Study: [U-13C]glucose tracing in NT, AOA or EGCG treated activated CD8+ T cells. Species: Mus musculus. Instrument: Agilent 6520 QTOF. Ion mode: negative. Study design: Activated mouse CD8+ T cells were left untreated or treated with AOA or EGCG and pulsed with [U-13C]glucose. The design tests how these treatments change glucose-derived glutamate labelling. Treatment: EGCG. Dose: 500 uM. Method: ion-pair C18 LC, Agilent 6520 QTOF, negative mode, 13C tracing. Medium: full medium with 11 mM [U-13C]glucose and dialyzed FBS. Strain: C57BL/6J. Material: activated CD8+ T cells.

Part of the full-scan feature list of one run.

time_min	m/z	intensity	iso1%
6.25	1291.435	1.4e3	-
6.25	1473.237	1.3e3	101
6.25	1246.787	1.1e3	-
6.26	1133.298	2.6e3	108
6.26	1065.314	2.6e3	-
6.26	759.369	2.5e3	47
6.26	1512.253	1.2e3	-
6.26	1099.306	2.6e3	-
6.26	250.964	2.1e3	-
6.26	726.877	2.0e3	-
6.26	1002.837	1.8e3	64
6.26	1172.806	1.6e3	-
6.26	1104.814	1.5e3	-
6.26	1206.799	1.5e3	77
6.26	1512.234	1.2e3	-
6.26	1546.235	1.2e3	-
6.26	1036.328	3.4e3	27
6.26	1070.324	3.4e3	32
6.26	1104.318	3.1e3	32
6.26	1138.312	3.0e3	35
6.26	1240.291	2.6e3	37
6.26	1274.286	2.3e3	36
6.26	114.990	2.3e3	-
6.26	1342.272	2.1e3	48
6.26	1308.278	2.1e3	39
6.26	1410.263	2.0e3	33
6.26	1376.270	1.8e3	50
6.26	934.846	1.8e3	64
6.26	900.854	1.7e3	73
6.26	1478.247	1.7e3	49
6.26	1444.254	1.6e3	-
6.26	968.842	1.5e3	92
6.26	1274.788	1.5e3	-
6.26	1138.815	1.4e3	75
6.26	1342.772	1.4e3	-
6.26	1308.778	1.3e3	-
6.26	1376.764	1.2e3	34
6.26	1410.761	1.1e3	-
6.27	1211.806	4.4e3	34
6.27	866.359	4.3e3	19
6.27	968.340	4.3e3	32
6.27	1002.333	4.2e3	28
6.27	832.367	4.1e3	19
6.27	1347.785	3.0e3	31
6.27	798.372	2.7e3	-
6.27	1206.301	2.7e3	42
6.27	1172.304	2.5e3	41
6.27	1483.757	1.8e3	-
6.27	1036.828	1.7e3	29
6.27	866.864	1.6e3	-
6.27	832.868	1.6e3	-
6.27	1070.824	1.5e3	72
6.27	1138.805	1.5e3	74
6.27	1240.796	1.2e3	79
6.27	1279.795	3.0e3	39
6.27	1041.839	2.2e3	33
6.27	1415.770	2.1e3	39
6.27	1109.828	2.0e3	-
6.27	1177.820	1.6e3	80
6.27	1551.747	1.4e3	-
6.27	1245.805	1.4e3	-
6.27	1280.293	1.2e3	94
6.28	1222.830	2.5e3	36
6.28	973.855	2.3e3	-
6.28	1290.817	2.1e3	51
6.28	905.867	2.0e3	-
6.28	1358.804	1.8e3	44
6.28	1047.353	1.4e3	-
6.28	1081.345	1.3e3	-
6.28	940.358	1.2e3	-
6.28	1008.351	1.2e3	159
6.28	1285.309	1.2e3	-
6.28	1494.781	1.2e3	57
6.28	1426.791	1.1e3	54
6.28	1086.854	3.9e3	39
6.28	1154.843	2.6e3	42
6.28	1013.360	1.4e3	-
6.28	1149.328	1.2e3	-
6.28	979.361	1.2e3	46
6.28	1437.810	1.1e3	45
6.28	1369.823	1.1e3	-
6.28	1233.851	1.4e3	59
6.28	1301.839	1.3e3	-
6.29	621.962	4.1e3	19
6.29	893.912	3.9e3	-
6.29	553.976	3.9e3	-
6.29	757.938	3.8e3	-
6.29	825.925	3.8e3	-
6.29	485.987	3.7e3	-
6.29	961.900	3.4e3	26
6.29	1029.888	2.7e3	-
6.29	1097.874	2.1e3	-
6.29	1045.010	2.1e3	30
6.29	904.931	2.0e3	-
6.29	1165.861	1.7e3	-
6.29	836.948	1.6e3	-
6.29	1040.906	1.5e3	-
6.29	110.985	1.5e3	-
6.29	972.927	1.4e3	-
6.29	768.962	1.3e3	-
6.29	689.951	4.3e3	-
6.29	181.968	3.9e3	-
6.29	418.000	2.7e3	-
6.29	186.088	2.5e3	-
6.29	700.972	1.3e3	-
6.30	385.931	3.0e3	-
6.30	295.065	2.3e3	-
6.30	183.962	1.5e3	-
6.30	227.077	1.3e3	-
6.30	295.062	1.7e3	-
6.30	842.851	1.3e3	-
6.30	978.819	1.3e3	-
6.30	706.877	1.2e3	-
6.31	401.923	4.3e3	-
6.31	469.910	4.2e3	-
6.31	627.867	2.7e3	-
6.31	605.885	2.6e3	-
6.31	695.856	2.5e3	-
6.31	831.830	2.3e3	-
6.31	899.817	2.1e3	-
6.31	1035.791	2.0e3	-
6.31	379.942	1.9e3	-
6.31	967.802	1.9e3	-
6.31	221.984	1.2e3	-
6.31	243.966	4.2e3	-
6.31	311.954	3.7e3	-
6.31	537.896	3.4e3	-
6.31	820.807	3.1e3	-
6.31	763.844	2.8e3	-
6.31	333.934	2.4e3	-
6.31	956.779	2.1e3	47
6.31	684.833	4.4e3	-
6.31	888.794	2.4e3	-
6.31	747.822	1.3e3	-
6.31	889.784	1.2e3	-
6.32	752.819	3.5e3	-
6.32	894.760	1.8e3	-
6.32	312.885	1.5e3	-
6.32	582.856	1.3e3	-
6.32	758.786	3.9e3	-
6.32	244.898	1.6e3	-
6.32	653.821	1.1e3	47
6.33	300.932	3.2e3	-
6.33	832.741	2.8e3	-
6.33	826.772	2.7e3	-
6.33	614.808	1.8e3	-
6.33	86.986	1.7e3	-
6.33	577.831	1.6e3	-
6.33	585.833	1.3e3	-
6.33	727.778	1.3e3	-
6.33	810.758	3.3e3	-
6.33	622.812	2.2e3	-
6.33	480.869	2.0e3	-
6.33	900.725	2.0e3	-
6.33	580.810	1.9e3	-
6.33	617.800	1.5e3	-
6.33	878.739	1.4e3	-
6.33	154.970	1.4e3	-
6.33	551.842	1.3e3	-
6.33	648.799	1.3e3	-
6.33	1026.645	1.3e3	-
6.33	590.799	1.2e3	-
6.33	588.814	1.1e3	-
6.33	952.697	1.9e3	-
6.33	906.696	1.7e3	-
6.33	546.817	1.6e3	-
6.33	651.785	1.6e3	-
6.33	968.708	1.4e3	-
6.34	742.770	4.4e3	-
6.34	214.933	4.2e3	-
6.34	748.738	3.9e3	-
6.34	884.711	2.9e3	20
6.34	136.982	2.6e3	-
6.34	764.754	2.2e3	-
6.34	516.836	1.3e3	-
6.35	379.146	2.0e3	-
6.35	238.917	1.9e3	-
6.35	1034.993	1.9e3	-
6.35	654.766	1.3e3	-
6.35	974.678	1.3e3	-
6.35	100.031	1.1e3	-
6.35	890.679	3.1e3	-
6.35	186.938	2.2e3	-
6.35	662.773	1.2e3	-
6.35	578.775	1.2e3	-
6.35	154.061	2.7e3	-
6.35	659.785	1.3e3	-
6.35	117.037	1.2e3	-
6.36	136.051	3.6e3	-
6.36	298.065	2.9e3	-
6.36	230.077	2.3e3	-
6.36	110.045	1.8e3	-
6.36	1032.622	1.4e3	-
6.36	89.042	1.9e3	-
6.36	806.690	1.9e3	-
6.37	277.134	4.3e3	-
6.37	159.037	1.4e3	-
6.37	156.027	3.1e3	-
6.37	224.016	1.9e3	-
6.38	442.872	3.0e3	-
6.38	874.663	2.7e3	-
6.38	868.696	2.3e3	-
6.38	146.946	1.3e3	-
6.38	617.789	1.2e3	-
6.39	612.763	3.2e3	-
6.39	119.036	2.5e3	-
6.39	530.799	1.4e3	-
6.39	726.758	1.3e3	-
6.39	584.811	1.2e3	-
6.39	1016.604	1.2e3	-
6.39	714.743	1.2e3	-
6.39	764.741	1.2e3	-
6.39	754.705	2.1e3	-
6.39	646.758	1.8e3	-
6.39	643.775	1.7e3	-
6.39	504.813	1.6e3	-
6.39	590.782	1.6e3	-
6.39	717.727	1.5e3	-
6.39	664.738	2.9e3	-
6.39	806.678	2.7e3	-
6.39	575.785	2.4e3	-
6.39	567.778	2.2e3	-
6.39	533.788	2.0e3	-
6.39	638.752	1.9e3	-
6.39	440.829	1.8e3	-
6.39	1068.585	1.7e3	-
6.39	688.759	1.6e3	-
6.39	709.725	1.6e3	-
6.39	601.774	1.4e3	-
6.39	791.687	1.4e3	-
6.39	780.697	1.3e3	-
6.39	572.801	1.2e3	-
6.39	722.747	1.1e3	-
6.40	964.633	2.3e3	-
6.40	496.809	2.3e3	-
6.40	649.746	2.1e3	-
6.40	568.796	2.0e3	-
6.40	541.792	2.0e3	-
6.40	462.811	2.0e3	-
6.40	724.717	1.8e3	-
6.40	260.892	1.6e3	-
6.40	735.701	1.2e3	-
6.40	796.708	1.1e3	-
6.40	627.759	1.1e3	-
6.40	451.822	2.6e3	-
6.40	593.764	2.5e3	-
6.40	288.886	2.4e3	-
6.40	653.742	2.0e3	-
6.40	720.720	1.8e3	-
6.40	683.736	1.8e3	-
6.40	604.752	1.7e3	-
6.40	795.691	1.4e3	-
6.40	986.619	1.3e3	-
6.40	802.693	1.2e3	-
6.40	556.796	1.1e3	-
6.41	511.801	2.7e3	-
6.41	582.772	2.6e3	-
6.41	948.628	2.6e3	-
6.41	713.723	2.1e3	-
6.41	833.684	1.9e3	-
6.41	724.709	1.7e3	-
6.41	593.841	1.2e3	-
6.41	702.733	2.7e3	-
6.41	852.679	2.2e3	-
6.41	773.704	2.1e3	-
6.41	746.772	1.6e3	-
6.41	915.648	1.3e3	-
6.41	1057.589	1.2e3	-
6.41	631.762	3.4e3	-
6.41	571.781	3.2e3	-
6.41	855.667	1.3e3	-
6.41	697.794	1.2e3	-
6.41	757.766	1.2e3	-
6.42	238.911	2.9e3	-
6.42	1024.613	2.5e3	-
6.42	675.808	2.1e3	-
6.42	1046.600	2.0e3	-
6.42	953.641	1.8e3	-
6.42	844.674	1.7e3	-
6.42	817.743	1.5e3	-
6.42	975.624	1.4e3	-
6.42	560.789	3.8e3	-
6.42	691.742	3.3e3	-
6.42	489.820	3.2e3	-
6.42	942.650	2.9e3	-
6.42	822.691	2.8e3	-
6.42	811.699	2.5e3	-
6.42	379.145	2.5e3	-
6.42	893.664	1.8e3	-
6.42	615.832	1.7e3	-
6.42	1073.600	1.6e3	-
6.42	1013.619	1.6e3	-
6.42	1084.593	1.4e3	-
6.42	1035.607	1.4e3	-
6.42	604.835	1.4e3	-
6.42	828.719	1.3e3	-
6.42	877.717	1.2e3	-
6.43	751.720	3.1e3	-
6.43	1002.629	3.1e3	-
6.43	931.660	2.6e3	-
6.43	920.668	2.6e3	-
6.43	467.838	2.5e3	-
6.43	871.681	2.5e3	-
6.43	1062.609	1.5e3	-
6.43	900.673	1.4e3	-
6.43	1133.582	1.4e3	-
6.43	1042.618	1.2e3	-
6.43	980.647	4.0e3	-
6.43	789.717	3.7e3	-
6.43	729.738	3.5e3	-
6.43	1100.606	2.5e3	-
6.43	1040.624	2.2e3	-
6.43	991.637	2.2e3	-
6.43	1051.619	2.0e3	-
6.43	593.849	1.9e3	-
6.43	1122.591	1.9e3	-
6.43	340.858	1.7e3	-
6.43	1111.599	1.5e3	-
6.43	1149.594	1.4e3	-
6.43	893.346	1.1e3	-
6.43	1182.568	1.1e3	-
6.43	1160.588	1.1e3	-
6.43	778.726	3.8e3	-
6.43	849.698	3.4e3	-
6.43	898.686	3.3e3	-
6.43	1078.622	3.3e3	-
6.43	909.677	2.8e3	-
6.43	969.656	2.5e3	-
6.43	1029.637	2.1e3	-
6.43	1089.614	1.8e3	-
6.43	1198.585	1.7e3	-
6.43	1138.601	1.5e3	-
6.43	846.032	1.4e3	-
6.43	878.696	1.4e3	-
6.43	918.675	1.4e3	-
6.43	886.022	1.3e3	-
6.43	973.321	1.3e3	-
6.43	933.335	1.2e3	-
6.43	853.359	1.2e3	-
6.43	831.385	1.2e3	-
6.43	1005.975	1.2e3	-
6.43	926.004	1.2e3	-
6.44	887.694	4.0e3	-
6.44	947.674	3.7e3	-
6.44	1007.654	3.3e3	20
6.44	1078.629	3.3e3	-
6.44	1067.634	2.7e3	-
6.44	1018.641	2.5e3	-
6.44	896.696	1.9e3	-
6.44	976.671	1.9e3	-
6.44	1127.611	1.8e3	-
6.44	911.350	1.8e3	-
6.44	944.011	1.7e3	-
6.44	1016.655	1.7e3	-
6.44	1220.575	1.6e3	-
6.44	824.051	1.5e3	-
6.44	871.363	1.4e3	-
6.44	951.338	1.4e3	-
6.44	831.375	1.4e3	-
6.44	1063.965	1.3e3	-
6.44	983.998	1.3e3	-
6.44	1103.953	1.3e3	-
6.44	1038.639	1.2e3	-
6.44	1031.312	1.2e3	-
6.44	1318.536	1.2e3	-
6.44	1071.294	1.2e3	-
6.44	1176.600	3.1e3	-
6.44	1116.621	2.7e3	-
6.44	929.356	2.3e3	-
6.44	1009.331	2.1e3	-
6.44	889.368	2.0e3	-
6.44	969.343	1.9e3	-
6.44	1209.256	1.8e3	-
6.44	1049.315	1.8e3	-
6.44	904.019	1.7e3	-
6.44	1296.562	1.7e3	-
6.44	1249.246	1.6e3	-
6.44	1216.585	1.6e3	-
6.44	1169.272	1.5e3	-
6.44	218.933	1.4e3	-
6.44	1023.982	1.3e3	-
6.44	338.891	1.3e3	-
6.44	458.850	1.3e3	-
6.44	849.380	1.3e3	-
6.44	1236.577	1.2e3	-
6.44	1369.205	1.2e3	-
6.44	1187.586	1.2e3	-
6.44	1136.614	1.2e3	-
6.44	1256.569	1.2e3	-
6.44	818.725	1.1e3	-
6.45	1002.001	2.9e3	-
6.45	962.014	2.7e3	-
6.45	1165.609	2.5e3	-
6.45	1161.945	2.4e3	-
6.45	1081.975	2.3e3	-
6.45	277.032	2.3e3	-
6.45	505.835	2.1e3	-
6.45	248.078	2.1e3	-
6.45	1281.908	1.9e3	-
6.45	698.763	1.9e3	-
